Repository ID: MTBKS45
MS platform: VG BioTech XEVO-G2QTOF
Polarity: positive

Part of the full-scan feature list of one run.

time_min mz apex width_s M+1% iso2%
2.30 169.978 4.1e2 1 - -
2.31 89.507 4.2e2 3 - -
2.33 549.156 7.0e2 1 42 -
2.33 148.078 3.6e2 2 - -
2.34 104.059 3.5e2 2 - -
2.35 369.129 8.0e2 1 - -
2.35 241.117 3.9e2 2 - -
2.36 178.050 4.9e2 2 - -
2.36 302.124 5.0e2 3 - -
2.36 128.950 4.7e2 1 - -
2.36 369.136 4.3e2 1 - -
2.38 124.041 5.6e2 1 - -
2.38 96.962 4.6e2 5 - -
2.39 196.061 5.4e2 2 - -
2.39 384.123 4.4e2 1 - -
2.39 184.984 3.8e2 2 - -
2.40 112.019 4.5e2 1 - -
2.40 279.095 3.5e2 1 - -
2.40 384.114 3.9e2 3 - -
2.40 158.082 5.4e2 3 18 -
2.41 169.979 5.0e2 1 - -
2.41 169.049 3.5e2 1 - -
2.41 171.993 3.8e2 1 - -
2.42 365.192 3.4e2 1 - -
2.42 171.996 4.8e2 1 - -
2.42 182.986 6.6e2 6 - -
2.44 184.986 4.3e2 1 - -
2.44 256.047 3.4e2 1 - -
2.45 145.052 3.6e2 1 - -
2.45 389.040 3.4e2 2 - -
2.45 109.029 5.3e2 1 - -
2.45 312.128 4.3e2 2 - -
2.45 348.016 5.1e2 1 - -
2.45 227.103 4.2e2 2 26 -
2.45 113.964 7.4e2 1 - -
2.45 333.061 4.2e2 1 - -
2.45 159.030 3.5e2 1 - -
2.45 301.975 3.7e2 1 - -
2.46 335.108 3.5e2 1 - -
2.46 349.021 4.0e2 1 - -
